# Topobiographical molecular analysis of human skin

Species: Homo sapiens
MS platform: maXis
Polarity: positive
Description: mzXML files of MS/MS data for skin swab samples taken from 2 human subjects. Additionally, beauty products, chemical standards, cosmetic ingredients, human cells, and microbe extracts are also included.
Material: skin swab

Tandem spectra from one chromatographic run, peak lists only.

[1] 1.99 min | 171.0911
large, >30%: [169.047, 141.052]
medium, 10-30%: [151.073, 143.997, 132.000, 129.931, 121.049, 112.953, 112.019, 111.007, 110.972, 110.069, 109.061, 109.026, 107.080, 97.028]
small, <10%: [155.103, 152.105, 148.013, 142.118, 113.982, 110.037]

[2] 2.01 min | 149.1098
large, >30%: [105.031]
medium, 10-30%: [121.099, 106.038]

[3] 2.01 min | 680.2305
large, >30%: [365.134, 337.102]
medium, 10-30%: [366.137, 338.104]
small, <10%: [367.137, 339.105]

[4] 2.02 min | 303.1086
large, >30%: [137.058]
medium, 10-30%: [273.114, 242.090, 225.086, 122.033]
small, <10%: [301.052, 285.275, 265.017, 241.087, 221.050, 216.039, 213.089, 193.120, 170.066, 153.065, 139.063, 138.061, 130.101, 123.041, 119.012, 113.061, 94.038]

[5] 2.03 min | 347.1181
large, >30%: [185.079]
medium, 10-30%: [186.080, 170.054, 163.076, 155.066, 154.059, 153.053, 127.036, 110.034, 105.034]
small, <10%: [228.135, 182.009, 165.076, 155.031, 141.056, 139.070, 139.035, 129.022, 125.059, 121.062, 106.036, 91.052]

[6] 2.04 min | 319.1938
large, >30%: [171.097]
medium, 10-30%: [172.101, 150.062]
small, <10%: [317.221, 303.167, 297.060, 295.999, 294.998, 293.061, 283.043, 265.104, 225.080, 207.064, 200.100, 193.053, 177.104, 159.030, 149.059, 146.973, 123.039, 109.097, 105.033]

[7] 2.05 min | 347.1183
large, >30%: [185.079]
medium, 10-30%: [193.047, 186.082, 154.063, 153.052, 125.059, 110.034]
small, <10%: [315.662, 257.064, 232.013, 173.051, 170.056, 169.026, 164.075, 155.032, 139.038, 123.008, 111.041, 107.036, 106.034, 105.032, 95.010]

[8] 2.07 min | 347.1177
large, >30%: [185.079]
medium, 10-30%: [186.083, 153.053, 139.036, 125.056]
small, <10%: [327.081, 313.118, 309.094, 259.060, 251.084, 241.155, 189.049, 171.096, 170.054, 166.082, 163.071, 132.080, 127.037, 111.038, 110.032, 102.046, 79.899]

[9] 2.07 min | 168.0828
large, >30%: [149.115]
medium, 10-30%: [150.118, 141.051, 131.105, 126.029, 123.041, 117.089, 111.004, 109.026]
small, <10%: [159.035, 154.031, 151.050, 149.024, 148.074, 142.052, 135.064, 132.111, 125.058, 123.076, 120.045, 118.092, 111.038]

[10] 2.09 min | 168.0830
large, >30%: [149.115]
medium, 10-30%: [152.106, 150.119, 141.053, 131.106, 126.029, 111.004]
small, <10%: [165.097, 152.080, 151.073, 151.048, 150.100, 147.026, 146.987, 143.994, 132.109, 127.033, 118.099, 117.089, 113.974, 111.039, 103.039]

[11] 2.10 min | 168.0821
large, >30%: [149.116]
medium, 10-30%: [150.119, 131.106, 117.087]
small, <10%: [166.146, 157.041, 156.031, 151.120, 151.075, 149.033, 148.076, 148.035, 147.033, 145.031, 141.091, 141.055, 126.031, 125.985, 121.055, 118.094, 109.064, 105.033]

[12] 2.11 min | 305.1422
large, >30%: [137.058]
medium, 10-30%: [273.108, 201.108, 185.098, 138.063, 122.034, 94.039]
small, <10%: [282.061, 278.091, 275.129, 269.078, 266.985, 249.040, 240.071, 212.112, 205.174, 197.121, 159.135, 156.083, 155.079, 152.065, 95.045]

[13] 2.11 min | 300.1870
large, >30%: [283.174, 257.246, 177.089, 137.057]
medium, 10-30%: [285.114, 271.087, 268.069, 258.252, 253.087, 230.082, 222.118, 207.066, 178.095, 151.071, 133.084, 105.031]
small, <10%: [182.068, 159.095, 159.045, 141.068, 131.106, 123.129]

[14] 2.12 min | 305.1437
large, >30%: [137.057]
medium, 10-30%: [138.061, 122.033, 105.036, 94.040]
small, <10%: [288.002, 285.269, 284.001, 271.093, 244.108, 241.082, 239.064, 226.080, 201.111, 152.078, 143.116, 129.102, 123.036, 114.112, 113.059, 110.071, 104.024]

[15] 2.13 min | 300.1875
large, >30%: [177.088, 137.058, 105.032]
medium, 10-30%: [277.089, 275.256, 258.247, 257.244, 241.082, 223.052, 178.095]
small, <10%: [285.129, 284.177, 283.175, 253.091, 205.120, 175.036, 163.042, 153.048, 138.001, 122.032, 115.087, 95.048]

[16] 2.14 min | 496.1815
large, >30%: [185.078]
medium, 10-30%: [317.120, 311.109, 282.101, 281.100, 251.087, 227.089, 209.079, 186.082, 153.052, 133.047]
small, <10%: [347.131, 334.184, 299.108, 221.077, 197.079, 177.086, 155.029, 154.059, 125.057, 110.035, 97.104]

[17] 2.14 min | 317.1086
large, >30%: [177.087, 171.098, 150.062, 149.059]
medium, 10-30%: [281.098, 263.087, 227.091, 209.080, 194.054, 105.031]
small, <10%: [282.102, 251.092, 197.080, 179.028, 172.129, 172.103, 167.069, 151.059, 123.042, 122.040, 119.101, 115.036]

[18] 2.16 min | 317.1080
large, >30%: [177.089, 171.097, 149.057]
medium, 10-30%: [209.079, 197.077, 150.061, 105.031]
small, <10%: [281.102, 264.091, 263.090, 251.091, 235.092, 227.089, 210.082, 194.056, 189.056, 178.092, 172.099, 167.066, 163.037, 127.037, 106.034]

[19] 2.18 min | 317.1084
large, >30%: [149.058, 105.032]
medium, 10-30%: [263.089, 251.086, 227.088, 209.080, 197.081, 194.055, 182.055, 177.088, 171.098, 150.061]
small, <10%: [281.100, 223.095, 192.071, 178.092, 178.061, 170.057, 165.069, 139.035, 135.040, 106.038]

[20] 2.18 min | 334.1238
large, >30%: [149.058]
medium, 10-30%: [205.096, 167.069, 137.058, 105.031]
small, <10%: [311.013, 288.096, 284.105, 268.061, 232.083, 231.112, 223.056, 212.042, 153.057, 151.023, 150.061, 147.042, 133.085, 130.062, 123.044, 122.032, 106.034]

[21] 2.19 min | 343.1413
large, >30%: [163.073, 105.032]
medium, 10-30%: [164.075]
small, <10%: [341.259, 327.081, 307.224, 283.180, 268.069, 221.077, 201.164, 193.089, 186.125, 185.078, 183.104, 173.132, 163.034, 149.092, 133.082, 123.083, 123.043, 112.991, 106.036]

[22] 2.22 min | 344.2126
large, >30%: [163.074, 105.031]
medium, 10-30%: [185.079, 164.075]
small, <10%: [342.658, 327.198, 311.216, 300.190, 274.025, 237.012, 214.115, 209.051, 207.877, 191.031, 183.099, 181.082, 177.111, 135.046, 133.082, 125.059, 122.035, 89.037]

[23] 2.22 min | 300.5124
large, >30%: [268.069, 257.248, 177.089]
medium, 10-30%: [285.280, 283.040, 277.076, 178.093, 143.116, 123.041, 106.035, 105.032]
small, <10%: [290.101, 282.178, 280.068, 258.248, 239.235, 239.031, 223.094, 179.093, 139.049, 137.094, 101.056]

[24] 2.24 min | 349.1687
large, >30%: [185.078]
medium, 10-30%: [347.195, 253.091, 251.091, 154.057, 153.053, 127.038, 125.059]
small, <10%: [323.080, 277.071, 274.058, 271.022, 250.108, 235.012, 211.070, 197.127, 186.083, 151.094, 111.041, 107.067, 97.028, 95.013]

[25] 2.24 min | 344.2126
large, >30%: [163.073, 105.032]
medium, 10-30%: [327.197, 185.076, 164.077]
small, <10%: [328.195, 315.090, 303.077, 268.068, 267.057, 211.065, 202.068, 170.053, 154.063, 147.067, 146.128, 139.039, 133.084, 125.056, 111.043, 110.032, 106.035]

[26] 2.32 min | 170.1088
large, >30%: [152.106]
medium, 10-30%: [153.108]
small, <10%: [168.107, 165.023, 155.106, 154.090, 153.090, 151.074, 148.062, 141.094, 135.078, 134.038, 131.012, 130.004, 125.094, 124.108, 123.080, 112.073, 111.076, 110.096, 107.088, 99.044]

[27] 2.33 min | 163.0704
large, >30%: [163.073, 105.032]
medium, 10-30%: [140.038]
small, <10%: [153.044, 152.055, 147.045, 146.022, 145.008, 142.996, 140.080, 133.062, 128.028, 127.076, 125.000, 120.086, 112.991, 106.036, 103.051, 99.994, 97.963]

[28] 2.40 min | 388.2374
large, >30%: [371.226, 207.135]
medium, 10-30%: [386.060, 372.229, 369.126, 226.146, 208.141, 177.109, 165.084, 163.112, 149.093, 133.084, 113.058]
small, <10%: [386.236, 283.177, 265.164, 221.135, 189.125, 165.129, 161.128, 135.113, 95.085]

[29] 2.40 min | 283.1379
large, >30%: [281.132, 281.097, 268.081, 265.135, 262.089, 261.070, 250.055, 241.010, 223.059, 220.061, 206.123, 205.200, 201.181, 199.094, 178.999, 150.057, 149.055, 137.056, 123.111, 121.042, 111.080, 103.071]

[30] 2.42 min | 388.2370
large, >30%: [371.224, 133.085]
medium, 10-30%: [372.226, 239.148, 221.135, 177.111]
small, <10%: [386.244, 373.231, 367.140, 353.213, 344.091, 329.029, 327.198, 316.093, 283.173, 251.046, 225.151, 207.134, 203.021, 151.104, 134.085, 127.074]

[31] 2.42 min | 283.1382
large, >30%: [281.133, 265.140, 242.074]
medium, 10-30%: [281.093, 251.084, 248.134, 247.235, 247.146, 220.067, 209.110, 209.065, 203.169, 185.079, 169.101, 160.075, 141.087, 138.131, 135.074, 129.088, 121.060, 105.032, 101.056]

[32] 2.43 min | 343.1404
large, >30%: [163.073, 105.032]
medium, 10-30%: [164.076]
small, <10%: [341.252, 325.092, 314.152, 311.125, 297.103, 295.158, 281.116, 271.821, 266.118, 239.074, 237.101, 212.083, 182.052, 181.045, 165.080, 162.973, 128.064, 127.107, 122.059]

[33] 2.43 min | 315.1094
large, >30%: [149.058]
medium, 10-30%: [177.090, 150.061, 105.032]
small, <10%: [279.117, 272.080, 260.184, 253.098, 199.099, 193.117, 179.094, 179.007, 167.036, 158.990, 152.041, 151.035, 145.056, 141.091, 129.065, 110.014, 106.035, 91.054]

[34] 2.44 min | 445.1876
large, >30%: [265.142]
medium, 10-30%: [266.144, 247.129]
small, <10%: [283.156, 267.146, 248.135, 235.129, 229.119, 217.120, 211.112, 201.128, 193.085, 187.111, 175.073, 159.079, 143.077, 129.067, 119.083]

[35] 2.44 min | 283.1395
large, >30%: [281.132, 268.077, 265.139]
medium, 10-30%: [266.076, 263.246, 219.137, 218.069, 209.186, 209.106, 187.048, 184.040, 163.072, 162.096, 161.100, 161.057, 153.087, 142.074, 129.097, 121.100, 105.030, 98.977, 97.097]

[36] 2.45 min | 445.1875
large, >30%: [265.141]
medium, 10-30%: [266.144, 247.130]
small, <10%: [248.133, 235.130, 229.122, 217.120, 199.108, 193.082, 159.115, 131.084]

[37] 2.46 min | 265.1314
large, >30%: [248.131, 247.133, 229.115, 211.109, 209.116, 194.086, 193.083, 189.090, 187.111, 175.073, 163.070, 161.095, 159.113, 133.064, 128.060, 111.046, 105.068]
medium, 10-30%: [141.117, 135.992, 127.078, 116.064, 102.922]

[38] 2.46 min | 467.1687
large, >30%: [464.686, 464.172, 461.230, 448.252, 409.152, 390.654, 372.108, 335.123, 335.003, 285.685, 283.146, 281.047, 272.136, 237.055, 223.050, 221.151, 188.097, 182.079, 173.111, 167.071, 162.099, 109.099]

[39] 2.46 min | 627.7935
large, >30%: [283.149]
medium, 10-30%: [579.279, 499.134, 480.219, 398.163, 367.169, 366.138, 365.130, 325.160, 324.171, 313.161, 311.146, 284.151, 269.179, 265.139, 253.087, 250.177, 195.117]
small, <10%: [384.095, 334.170, 313.074, 209.083]

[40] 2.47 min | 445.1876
large, >30%: [265.140, 247.131]
medium, 10-30%: [266.145]
small, <10%: [267.147, 248.130, 235.130, 217.120, 199.109, 196.083, 193.085, 187.110, 167.103, 161.096, 159.078, 158.069, 156.093, 155.102, 147.078, 131.080, 129.068, 119.084, 117.068]

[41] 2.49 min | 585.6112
large, >30%: [581.338, 536.308, 503.170, 459.259, 431.672, 402.695, 386.202, 365.133, 355.162, 301.149, 282.051, 269.153, 267.152, 252.137, 207.100, 199.117, 199.073, 184.056, 174.125, 153.105, 143.118, 129.098]

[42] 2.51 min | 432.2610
large, >30%: [415.251]
medium, 10-30%: [417.256, 416.253, 221.136, 177.109, 133.084]
small, <10%: [430.378, 395.356, 372.246, 367.135, 351.213, 351.149, 309.185, 306.169, 283.164, 265.163, 250.086, 178.112, 152.070, 114.108, 105.031, 89.058]

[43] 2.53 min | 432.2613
large, >30%: [415.252, 177.110, 133.084]
medium, 10-30%: [416.252, 371.221, 221.135]
small, <10%: [429.099, 422.228, 411.210, 397.239, 327.203, 309.186, 308.099, 297.112, 265.163, 263.143, 251.119, 250.080, 247.124, 204.116, 175.090, 163.069]

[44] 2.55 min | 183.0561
large, >30%: [155.068, 140.044, 123.042]
medium, 10-30%: [181.051, 124.049, 95.048]
small, <10%: [165.091, 159.967, 159.063, 156.074, 154.063, 141.048, 126.966, 126.099, 125.059, 121.100, 117.958, 111.039, 109.099, 108.018, 97.968, 93.030]

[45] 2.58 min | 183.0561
large, >30%: [155.069, 140.045, 123.043]
medium, 10-30%: [153.051, 125.058, 95.048]
small, <10%: [181.085, 181.048, 170.056, 159.070, 156.071, 154.059, 136.069, 125.021, 124.043, 123.077, 122.048, 121.101, 121.003, 112.009, 111.039, 102.044]

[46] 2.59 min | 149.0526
large, >30%: [106.036, 105.032]
medium, 10-30%: [143.001, 142.977, 139.979, 137.998, 128.062, 113.959]

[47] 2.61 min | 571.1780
large, >30%: [343.098, 337.095, 181.047]
medium, 10-30%: [569.196, 393.070, 365.132, 337.131, 320.122, 319.117, 283.079, 266.073, 221.077]
small, <10%: [442.479, 429.107, 399.064, 397.133, 313.160, 257.129, 155.069, 153.050, 101.022, 100.972]

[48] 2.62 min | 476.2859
large, >30%: [459.278, 133.085]
medium, 10-30%: [460.280, 337.103, 309.188, 221.132, 177.111]
small, <10%: [473.301, 461.284, 451.710, 353.218, 306.105, 283.170, 278.091, 262.141, 239.148, 238.091, 179.105, 175.094, 149.099, 138.981, 117.032]

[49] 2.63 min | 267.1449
large, >30%: [265.139, 249.108]
medium, 10-30%: [251.121, 250.115, 237.108, 231.099, 207.132, 207.098, 205.081, 189.088, 187.074, 173.059, 161.055, 129.071, 128.063, 115.052]
small, <10%: [224.087, 211.100, 208.095, 204.083, 174.061, 130.038]

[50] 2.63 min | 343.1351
large, >30%: [163.074, 105.031]
medium, 10-30%: [211.072, 164.077]
small, <10%: [341.284, 341.149, 309.105, 291.098, 267.100, 263.100, 255.073, 249.087, 225.085, 219.078, 207.141, 203.047, 181.063, 177.065, 154.997, 152.059, 135.041, 106.036]

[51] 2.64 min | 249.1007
large, >30%: [231.103, 221.122, 219.099, 216.075, 204.077, 189.087, 187.072, 171.041, 169.069, 159.077, 141.066, 139.072, 128.059, 116.061, 115.052]
medium, 10-30%: [232.102, 190.093, 173.058, 167.064, 145.064, 131.083, 103.055]

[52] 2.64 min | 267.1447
large, >30%: [249.109]
medium, 10-30%: [265.137, 250.111]
small, <10%: [231.133, 231.102, 221.116, 207.095, 205.080, 189.087, 187.072, 171.042, 161.063, 160.047, 159.079, 157.065, 141.068, 131.083, 131.046, 128.060, 116.062, 115.052, 105.069]

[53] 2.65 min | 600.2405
large, >30%: [267.120, 249.109]
medium, 10-30%: [268.122, 251.123, 250.113]
small, <10%: [353.187, 337.103, 239.078, 237.108, 234.084, 221.118, 219.100, 205.082, 204.075, 201.090, 189.087, 187.073, 185.066, 175.073, 161.095, 157.065, 129.069]

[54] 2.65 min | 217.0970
large, >30%: [173.078, 155.069, 111.042]
medium, 10-30%: [201.089, 199.094, 199.061, 189.087, 175.969, 174.129, 174.080, 156.077, 129.051, 128.064, 112.047, 106.074]
small, <10%: [186.068, 178.045, 155.042, 151.108, 105.075, 105.030, 95.084]

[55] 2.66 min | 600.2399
large, >30%: [267.120, 249.110]
medium, 10-30%: [251.122, 250.114]
small, <10%: [411.155, 371.115, 365.129, 275.076, 269.129, 268.123, 239.084, 231.100, 205.087, 204.078, 198.063, 193.084, 189.089, 187.075, 159.078, 157.063, 129.066, 115.048]

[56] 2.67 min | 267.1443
large, >30%: [249.110]
medium, 10-30%: [115.052]
small, <10%: [265.139, 250.112, 231.099, 221.114, 219.098, 203.064, 189.121, 189.088, 187.073, 171.076, 171.041, 159.080, 144.054, 141.068, 131.084, 131.049, 129.069, 128.059, 121.062, 116.058]

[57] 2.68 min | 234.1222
large, >30%: [217.105, 173.078]
medium, 10-30%: [218.108, 111.041]
small, <10%: [219.205, 217.954, 208.055, 201.107, 200.098, 199.093, 193.084, 189.086, 174.081, 171.103, 160.988, 158.064, 155.070, 143.120, 129.052, 124.011, 106.037, 101.059]

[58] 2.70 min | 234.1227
large, >30%: [217.104, 173.079]
medium, 10-30%: [218.108, 199.093, 155.067, 111.042]
small, <10%: [225.053, 224.064, 220.117, 219.103, 198.116, 192.995, 178.999, 175.078, 174.078, 156.073, 147.047, 145.067, 129.055, 128.058, 101.060, 94.036]

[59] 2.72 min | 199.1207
large, >30%: [195.014, 194.983, 183.111, 181.086, 179.073, 175.020, 164.106, 161.100, 155.034, 151.101, 145.101, 139.084, 139.042, 135.077, 119.086, 114.986, 111.039, 109.099, 106.989, 98.067, 95.049, 91.051]

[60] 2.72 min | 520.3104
large, >30%: [503.305]
medium, 10-30%: [507.501, 504.302, 459.279, 337.096, 219.098, 177.108, 133.085]
small, <10%: [514.498, 509.976, 503.353, 355.222, 267.160, 265.167, 254.114, 226.026, 225.148, 225.041, 219.186, 216.103, 178.082, 131.085]

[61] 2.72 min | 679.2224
large, >30%: [365.133, 337.102]
medium, 10-30%: [366.135]
small, <10%: [627.231, 558.175, 439.177, 434.171, 425.133, 367.137, 365.189, 339.143, 339.109, 338.106, 337.161, 335.144, 313.160, 278.105, 252.083, 235.003, 196.104, 151.035, 150.057]

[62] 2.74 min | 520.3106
large, >30%: [504.312, 503.304]
medium, 10-30%: [498.491, 408.183, 337.101, 297.096, 281.132, 133.087]
small, <10%: [480.478, 461.998, 451.981, 417.137, 409.168, 372.207, 327.079, 283.097, 278.991, 265.163, 221.140, 207.062, 192.044, 175.037]

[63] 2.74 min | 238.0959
large, >30%: [192.099, 120.079]
medium, 10-30%: [166.083, 121.086, 103.051]
small, <10%: [220.095, 219.098, 215.057, 195.136, 193.101, 187.076, 179.102, 175.112, 175.036, 163.107, 163.070, 159.081, 146.094, 123.040, 112.046, 99.043, 95.082]
